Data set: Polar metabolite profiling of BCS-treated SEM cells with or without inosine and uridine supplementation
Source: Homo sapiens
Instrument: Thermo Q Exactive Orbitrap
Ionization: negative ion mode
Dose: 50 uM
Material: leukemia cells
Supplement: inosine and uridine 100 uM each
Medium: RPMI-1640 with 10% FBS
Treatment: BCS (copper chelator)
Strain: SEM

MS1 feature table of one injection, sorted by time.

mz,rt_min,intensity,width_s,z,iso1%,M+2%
189.022,9.47,2.9e5,17,-,-,-
119.000,9.47,2.9e5,20,-,-,-
439.034,9.47,2.6e5,13,-,-,-
251.041,9.47,2.1e5,15,-,-,-
308.981,9.47,1.8e5,45,-,-,-
350.975,9.47,1.2e5,38,-,-,-
399.042,9.49,1.1e6,19,1,16,-
437.018,9.49,4.0e5,13,-,-,-
454.090,9.49,1.3e5,19,-,-,-
459.009,9.49,1.1e5,15,-,-,-
184.026,9.49,1.1e5,8,-,-,-
202.073,9.49,9.8e4,13,-,-,-
123.903,9.49,8.7e4,22,-,-,-
232.047,9.49,7.8e4,10,-,-,-
228.997,9.51,6.6e5,15,-,-,-
233.011,9.51,4.4e5,17,-,-,-
223.025,9.51,1.7e5,20,-,-,-
518.975,9.51,1.6e5,16,-,-,-
232.015,9.51,1.3e5,15,-,-,-
149.029,9.51,9.8e4,12,-,-,-
415.036,9.52,1.2e6,13,1,14,-
261.109,9.52,1.3e5,12,-,-,-
336.327,9.52,1.3e5,15,-,-,-
276.987,9.52,1.2e5,33,-,-,-
168.013,9.52,1.1e5,37,-,-,-
202.008,9.52,1.0e5,20,-,-,-
115.078,9.52,9.1e4,7,-,-,-
536.984,9.52,9.1e4,7,-,-,-
101.005,9.52,8.5e4,10,-,-,-
116.037,9.54,1.8e5,45,-,-,-
503.014,9.54,1.1e5,6,-,-,-
212.998,9.54,8.5e4,13,-,-,-
88.988,9.56,4.7e5,23,-,-,-
175.019,9.56,2.7e5,31,-,-,-
322.045,9.56,1.6e5,15,-,-,-
382.052,9.56,1.6e5,30,-,-,-
175.015,9.56,1.5e5,34,-,-,-
229.012,9.56,1.3e5,12,-,-,-
379.007,9.56,1.0e5,16,-,-,-
363.056,9.56,8.8e4,17,-,-,-
129.016,9.58,1.9e5,19,-,-,-
140.013,9.58,1.8e5,20,-,-,-
425.094,9.58,9.9e4,16,-,-,-
294.179,9.58,8.5e4,12,-,-,-
205.000,9.60,2.8e5,28,-,-,-
291.036,9.60,1.3e5,35,-,-,-
531.083,9.60,1.1e5,24,-,-,-
162.021,9.60,9.0e4,14,-,-,-
82.030,9.60,8.2e4,15,-,-,-
201.005,9.62,1.1e6,24,-,-,-
103.004,9.62,7.6e5,23,-,-,-
285.025,9.62,1.5e5,24,-,-,-
148.995,9.62,1.1e5,27,-,-,-
259.022,9.64,5.6e5,14,-,-,-
279.036,9.64,2.5e5,10,-,-,-
154.982,9.64,1.7e5,33,-,-,-
453.993,9.64,1.5e5,20,-,-,-
183.031,9.64,9.9e4,14,-,-,-
100.040,9.66,5.0e5,43,-,-,-
333.059,9.66,4.8e5,13,-,-,-
513.090,9.66,1.2e5,22,-,-,-
124.989,9.66,8.8e4,6,-,-,-
364.056,9.66,7.3e4,17,-,-,-
175.011,9.66,7.0e4,13,-,-,-
202.036,9.68,1.3e5,38,-,-,-
349.040,9.68,1.0e5,26,-,-,-
114.057,9.68,9.5e4,14,-,-,-
393.067,9.68,8.5e4,19,-,-,-
175.040,9.68,8.1e4,8,-,-,-
274.003,9.68,8.0e4,26,-,-,-
390.049,9.68,7.8e4,6,-,-,-
291.008,9.68,7.7e4,6,-,-,-
203.021,9.68,7.7e4,21,-,-,-
236.998,9.68,7.1e4,8,-,-,-
118.006,9.68,6.4e4,8,-,-,-
323.062,9.70,1.5e6,37,-,-,-
578.960,9.70,3.6e5,29,-,-,-
293.051,9.70,3.2e5,24,-,-,-
295.885,9.70,2.9e5,31,-,-,-
157.015,9.70,2.0e5,7,-,-,-
151.982,9.70,1.1e5,37,-,-,-
288.997,9.70,9.5e4,19,-,-,-
154.001,9.70,8.2e4,26,-,-,-
201.982,9.70,8.0e4,8,-,-,-
212.974,9.70,7.2e4,15,-,-,-
442.072,9.70,7.1e4,6,-,-,-
410.987,9.72,1.5e5,13,-,-,-
227.202,9.72,1.4e5,36,-,-,-
130.089,9.72,1.0e5,19,-,-,-
549.090,9.72,9.5e4,9,-,-,-
431.083,9.72,9.3e4,17,-,-,-
182.994,9.72,6.8e4,10,-,-,-
394.991,9.74,9.7e4,26,-,-,-
491.048,9.74,8.5e4,13,-,-,-
124.042,9.74,7.8e4,13,-,-,-
261.025,9.74,6.6e4,12,-,-,-
349.058,9.74,6.3e4,19,-,-,-
376.021,9.76,1.1e6,15,-,-,-
350.041,9.76,9.7e5,13,-,-,-
337.041,9.76,8.1e5,18,1,17,-
